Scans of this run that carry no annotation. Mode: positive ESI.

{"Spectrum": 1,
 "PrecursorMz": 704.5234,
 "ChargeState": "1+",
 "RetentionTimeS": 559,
 "peaks": [[89.0592,1000],[106.9974,893],[648.3796,562],[453.2987,541],[131.0685,427],[73.0636,356],[266.9980,317],[90.9991,262],[704.5280,254],[145.0088,179],[265.1552,171],[205.1951,168],[371.2204,167],[159.0982,146],[459.2383,112]]}

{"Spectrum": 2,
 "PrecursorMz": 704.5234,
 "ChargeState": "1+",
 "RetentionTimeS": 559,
 "peaks": [[704.5240,1000],[294.9511,278],[221.1352,265],[503.3074,208],[121.0466,202],[687.6345,181],[311.3267,94],[687.4896,88],[242.2848,67],[416.3001,61]]}

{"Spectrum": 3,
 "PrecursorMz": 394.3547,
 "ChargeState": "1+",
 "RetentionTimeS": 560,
 "peaks": [[195.1235,1000],[89.0605,292],[151.0957,193],[185.0759,79]]}

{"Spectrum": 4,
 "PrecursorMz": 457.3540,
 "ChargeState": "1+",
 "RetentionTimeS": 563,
 "peaks": [[457.3494,1000],[129.0328,240],[276.1654,170],[325.2108,158],[373.1512,63]]}

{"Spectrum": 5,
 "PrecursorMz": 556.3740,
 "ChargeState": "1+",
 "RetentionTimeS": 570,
 "peaks": [[183.1015,1000],[113.0598,924],[371.2281,764],[201.1130,588],[133.0867,392],[125.0573,334],[495.3887,205],[202.1163,193],[85.0295,185],[193.9910,163],[87.0419,158],[229.1401,154],[363.9011,136],[184.1003,115],[89.0574,97],[311.1433,93],[284.2685,36]]}

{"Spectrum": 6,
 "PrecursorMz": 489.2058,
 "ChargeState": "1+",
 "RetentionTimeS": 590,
 "peaks": [[489.2023,1000],[165.0545,625],[359.2847,318],[97.1005,283],[229.0769,202],[179.1069,175],[221.1184,165],[195.1011,78],[180.2000,66]]}

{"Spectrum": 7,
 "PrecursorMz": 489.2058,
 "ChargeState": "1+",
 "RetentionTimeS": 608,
 "peaks": [[489.1997,1000],[195.1021,479],[123.0393,204]]}

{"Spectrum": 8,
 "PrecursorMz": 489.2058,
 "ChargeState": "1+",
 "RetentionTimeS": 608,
 "peaks": [[489.2015,1000],[165.0552,211],[453.2254,157],[89.0591,143],[447.3824,89]]}

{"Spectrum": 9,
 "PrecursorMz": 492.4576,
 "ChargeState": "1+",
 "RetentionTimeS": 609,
 "peaks": [[107.0491,1000],[149.0595,211],[133.0639,160],[270.3155,158],[105.0716,155],[163.0747,143],[475.2829,142],[89.0586,139],[175.1456,130],[115.0770,112],[73.0272,69],[163.1131,63],[193.0910,61],[235.0942,53]]}

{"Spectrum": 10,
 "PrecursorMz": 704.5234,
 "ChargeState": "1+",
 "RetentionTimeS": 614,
 "peaks": [[704.5145,1000],[415.8380,368],[687.6089,288],[117.0083,260],[519.3861,254],[145.0212,198],[454.2315,153],[689.3119,98],[687.4827,80],[434.2986,77],[547.3349,67]]}

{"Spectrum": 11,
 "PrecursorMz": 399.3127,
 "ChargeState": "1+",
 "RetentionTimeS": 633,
 "peaks": [[399.3149,1000],[235.2030,387],[199.0652,87],[159.1206,62]]}

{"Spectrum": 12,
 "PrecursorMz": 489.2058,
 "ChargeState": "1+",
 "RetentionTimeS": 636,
 "peaks": [[489.2016,1000],[166.0535,661],[245.1715,586],[136.0874,436],[123.0434,242],[245.1482,183]]}

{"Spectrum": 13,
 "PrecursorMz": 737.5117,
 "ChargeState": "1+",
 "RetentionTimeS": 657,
 "peaks": [[76.0748,1000],[251.1670,182],[307.2576,126],[184.0701,85],[387.2319,64],[674.4443,53]]}

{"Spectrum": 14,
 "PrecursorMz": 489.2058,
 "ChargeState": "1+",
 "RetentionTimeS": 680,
 "peaks": [[489.2024,1000],[453.2255,535],[195.1024,474],[96.0906,161],[97.0665,101],[73.0644,76]]}

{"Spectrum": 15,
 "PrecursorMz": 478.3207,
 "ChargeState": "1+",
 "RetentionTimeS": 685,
 "peaks": [[209.1163,1000],[251.1611,244],[405.3004,139],[215.1803,132],[189.0904,130],[210.1216,125],[239.0693,80],[241.1535,78],[135.0804,74],[190.8150,68],[191.1079,51],[343.1280,50],[437.3434,38]]}

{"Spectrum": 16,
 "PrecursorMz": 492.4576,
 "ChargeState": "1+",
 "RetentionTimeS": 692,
 "peaks": [[107.0474,1000],[205.1236,534],[135.0793,371],[71.0839,349],[163.1096,346],[313.2745,178],[150.0624,124]]}

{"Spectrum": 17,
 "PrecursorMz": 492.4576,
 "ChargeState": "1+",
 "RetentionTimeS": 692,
 "peaks": [[107.0490,1000],[164.1116,332],[270.3135,262],[419.3572,235],[73.0642,200],[100.1124,196],[440.3018,130],[293.2286,129],[151.0962,104],[149.0581,92],[335.2771,83],[163.0772,64],[196.1268,63],[407.1779,60],[250.1859,44],[195.1258,33]]}

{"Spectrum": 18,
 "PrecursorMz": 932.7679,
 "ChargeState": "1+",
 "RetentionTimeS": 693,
 "peaks": [[270.3135,1000],[271.3184,235],[661.6191,114],[741.3699,86],[457.2291,54]]}

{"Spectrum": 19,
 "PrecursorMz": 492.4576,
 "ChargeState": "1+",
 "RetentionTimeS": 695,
 "peaks": [[107.0492,1000],[100.1115,769],[149.0589,720],[85.0996,610],[121.0658,448],[163.1087,405],[89.0576,257],[205.1177,204],[119.0516,183],[195.1210,41]]}

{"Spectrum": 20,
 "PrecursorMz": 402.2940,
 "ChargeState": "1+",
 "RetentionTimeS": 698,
 "peaks": [[402.2898,1000],[101.0590,93],[283.2632,83],[175.1087,56],[100.1128,42]]}

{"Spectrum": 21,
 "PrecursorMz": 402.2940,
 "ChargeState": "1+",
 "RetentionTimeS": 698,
 "peaks": [[402.2906,1000],[267.2657,141],[209.1173,109],[311.3501,73],[175.1117,63],[157.0125,57],[299.1634,44]]}

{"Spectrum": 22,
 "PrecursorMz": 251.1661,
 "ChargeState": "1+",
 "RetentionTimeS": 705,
 "peaks": [[223.9754,1000],[196.9651,292],[192.0608,161],[209.1521,130],[191.0734,53],[205.0872,47]]}

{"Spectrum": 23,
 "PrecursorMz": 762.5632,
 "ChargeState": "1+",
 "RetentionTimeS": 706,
 "peaks": [[513.2816,1000],[100.1131,569],[214.2521,286],[762.5553,221],[678.4120,192],[83.0834,187],[664.4510,162],[460.8795,110],[608.3885,100],[498.9385,95],[499.9248,84],[551.3311,82],[497.0921,52],[315.1789,43],[466.2601,30]]}

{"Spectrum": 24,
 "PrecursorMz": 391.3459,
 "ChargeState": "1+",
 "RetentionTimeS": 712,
 "peaks": [[149.0236,1000],[71.0848,170],[297.3365,143],[123.0789,125],[89.0583,121],[181.0880,110],[135.0847,29]]}

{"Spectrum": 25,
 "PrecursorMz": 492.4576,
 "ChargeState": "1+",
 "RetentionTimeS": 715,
 "peaks": [[107.0486,1000],[419.3560,468],[149.0566,122],[100.1124,110],[133.0821,76],[283.1971,73],[214.2529,59],[429.2518,27]]}

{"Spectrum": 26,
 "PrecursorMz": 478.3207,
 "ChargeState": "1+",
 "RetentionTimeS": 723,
 "peaks": [[209.1155,1000],[100.1121,690],[135.0800,380],[153.1074,170],[293.2122,170],[279.0923,152],[97.0628,119],[119.0497,106],[210.1172,97],[251.1670,78],[437.2683,25]]}

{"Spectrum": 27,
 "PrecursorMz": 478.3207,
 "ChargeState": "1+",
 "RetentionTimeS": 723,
 "peaks": [[209.1151,1000],[251.1632,677],[135.0764,275],[227.1241,197],[119.0466,97],[377.1908,93],[100.1108,92],[210.1158,89],[379.3067,87],[398.2006,80],[192.1077,79]]}

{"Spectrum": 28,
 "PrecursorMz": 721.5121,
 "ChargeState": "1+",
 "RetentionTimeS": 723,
 "peaks": [[397.2755,1000],[721.5027,305],[471.2346,271],[251.1613,178],[519.2379,152],[347.3024,87],[495.9354,61],[228.0983,53]]}

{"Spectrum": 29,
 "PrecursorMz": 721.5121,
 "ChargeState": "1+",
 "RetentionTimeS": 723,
 "peaks": [[397.2723,1000],[60.0627,542],[659.4202,314],[471.2345,159],[201.9328,153]]}

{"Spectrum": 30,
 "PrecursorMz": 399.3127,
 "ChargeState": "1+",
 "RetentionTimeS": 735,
 "peaks": [[399.3079,1000],[199.0696,303],[147.1156,261],[129.0552,148],[296.2902,76],[111.0433,45]]}

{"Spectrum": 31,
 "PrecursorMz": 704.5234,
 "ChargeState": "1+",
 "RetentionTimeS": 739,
 "peaks": [[89.0607,1000],[173.0961,288],[460.2753,243],[223.1345,238],[73.0271,206],[221.1312,184],[161.1153,174],[90.0593,165],[177.1105,141],[220.1256,133],[327.2333,114],[357.0599,88],[547.3354,80],[494.2624,45]]}

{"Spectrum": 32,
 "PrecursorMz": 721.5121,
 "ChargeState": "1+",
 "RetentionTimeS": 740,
 "peaks": [[397.2744,1000],[300.2225,528],[347.2867,469],[259.1464,369],[471.2356,220],[341.1765,176],[472.2308,145],[300.2548,138],[721.5060,53]]}

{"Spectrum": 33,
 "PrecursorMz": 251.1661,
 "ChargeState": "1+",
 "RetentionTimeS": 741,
 "peaks": [[223.9762,1000],[196.9657,463],[196.0607,307],[107.0482,179],[177.1198,165],[225.9652,114],[182.0954,107]]}

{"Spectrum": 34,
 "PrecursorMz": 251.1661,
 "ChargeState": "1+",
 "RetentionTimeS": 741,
 "peaks": [[223.9761,1000],[234.0860,117],[196.9695,62],[205.0833,37]]}

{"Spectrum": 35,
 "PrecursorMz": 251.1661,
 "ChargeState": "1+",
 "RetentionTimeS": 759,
 "peaks": [[223.9755,1000],[196.9632,325],[130.0786,292],[224.9748,162],[224.2412,97],[109.1002,63],[183.0974,44]]}

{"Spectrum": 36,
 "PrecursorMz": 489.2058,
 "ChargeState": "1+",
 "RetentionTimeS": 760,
 "peaks": [[489.2037,1000],[453.2264,388],[367.2986,239],[344.1715,218],[85.1005,173],[271.1720,172],[286.1646,149],[195.1036,146]]}

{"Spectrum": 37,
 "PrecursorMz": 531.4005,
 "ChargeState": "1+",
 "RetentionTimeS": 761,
 "peaks": [[273.1855,1000],[149.0576,643],[329.2169,552],[87.0417,428],[302.1795,373],[514.4589,351],[150.0626,200],[515.4077,153],[166.0539,145],[111.1131,124]]}

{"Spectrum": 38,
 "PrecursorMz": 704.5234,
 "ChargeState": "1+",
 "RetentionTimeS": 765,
 "peaks": [[89.0587,1000],[71.0865,651],[133.0850,343],[687.4811,285],[704.5163,189],[687.2190,102],[376.2812,88],[177.1031,82]]}

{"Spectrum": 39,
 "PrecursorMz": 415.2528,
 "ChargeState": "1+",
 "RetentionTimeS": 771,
 "peaks": [[73.0640,1000],[91.0531,237],[265.1437,228],[147.0993,204],[400.3969,120]]}

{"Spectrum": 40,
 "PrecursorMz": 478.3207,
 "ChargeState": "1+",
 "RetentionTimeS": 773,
 "peaks": [[209.1173,1000],[135.0788,972],[100.1094,549],[177.1135,283],[75.0437,221],[169.0987,166],[119.0522,36]]}

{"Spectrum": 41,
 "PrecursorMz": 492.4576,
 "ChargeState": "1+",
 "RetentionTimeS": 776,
 "peaks": [[107.0480,1000],[149.0583,875],[108.0503,593],[163.1152,346],[195.1186,285],[270.3166,191],[474.7959,140],[194.1261,95],[492.4555,88]]}

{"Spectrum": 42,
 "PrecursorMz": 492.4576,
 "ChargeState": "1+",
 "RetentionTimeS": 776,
 "peaks": [[107.0488,1000],[149.0610,674],[335.2815,406],[167.0727,355],[89.0607,345],[419.3484,256],[120.9934,248],[130.1601,232],[454.2280,181],[316.2282,125],[492.4585,118],[263.2385,97],[73.0629,61]]}

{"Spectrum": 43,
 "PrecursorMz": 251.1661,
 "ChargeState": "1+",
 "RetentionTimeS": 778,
 "peaks": [[223.9764,1000],[209.0711,143],[135.0822,105],[196.9647,83],[83.0850,54]]}

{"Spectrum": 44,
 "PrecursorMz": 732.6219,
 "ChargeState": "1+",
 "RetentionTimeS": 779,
 "peaks": [[463.3134,1000],[89.0060,429],[547.3339,335],[298.3468,247],[732.6182,199],[445.2749,179],[373.2688,176],[458.9884,167],[715.6040,122],[643.3216,49]]}

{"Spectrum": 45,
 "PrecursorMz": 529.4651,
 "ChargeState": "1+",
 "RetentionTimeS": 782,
 "peaks": [[529.4617,1000],[89.0580,431],[133.0845,402],[512.3845,291],[274.2455,242],[221.1154,234],[372.2296,224],[259.1685,163],[119.0931,158],[495.2396,148],[205.1261,143],[473.3943,136],[135.0998,122],[336.1192,118],[381.3005,76],[284.1797,74],[371.2305,49]]}

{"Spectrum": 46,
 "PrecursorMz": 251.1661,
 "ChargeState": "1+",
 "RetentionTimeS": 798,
 "peaks": [[223.9748,1000],[196.9662,877],[111.0796,225],[177.0915,104],[219.1525,33]]}

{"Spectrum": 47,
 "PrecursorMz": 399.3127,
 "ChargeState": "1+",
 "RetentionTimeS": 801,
 "peaks": [[399.3073,1000],[296.2940,359],[165.0887,284],[140.1088,172],[168.1099,109]]}

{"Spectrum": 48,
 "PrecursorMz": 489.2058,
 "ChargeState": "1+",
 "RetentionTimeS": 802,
 "peaks": [[489.2005,1000],[76.0758,465],[150.0597,254],[453.2183,200],[152.1480,77]]}

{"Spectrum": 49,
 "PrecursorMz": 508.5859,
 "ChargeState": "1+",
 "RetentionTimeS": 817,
 "peaks": [[508.5836,1000],[130.1620,413],[73.0638,271],[209.1160,220],[128.9531,148],[343.1345,114],[186.9919,66],[357.1442,51]]}

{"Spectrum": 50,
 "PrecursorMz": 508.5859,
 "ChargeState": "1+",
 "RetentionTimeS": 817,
 "peaks": [[508.5817,1000],[368.9428,416],[297.2198,266],[466.2035,216],[465.2551,201],[251.1558,175],[353.2686,141],[349.9249,130],[130.1611,113],[426.9032,75],[191.1100,39]]}

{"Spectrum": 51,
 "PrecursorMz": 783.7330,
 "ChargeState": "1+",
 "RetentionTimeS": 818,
 "peaks": [[360.3629,1000],[388.3953,538],[361.3650,132],[162.0477,95],[452.1754,68],[597.1083,65],[230.9551,63],[410.8883,63],[228.9816,62],[100.1109,51],[605.9810,49],[188.9667,41],[369.9823,40],[751.4166,40],[184.0750,28]]}

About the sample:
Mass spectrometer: 6560 Q-TOF LC/MS
Study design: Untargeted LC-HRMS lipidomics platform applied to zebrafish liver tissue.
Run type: pooled QC
Project: Lipidomics of zebrafish liver tissues
Keywords: lipidomics
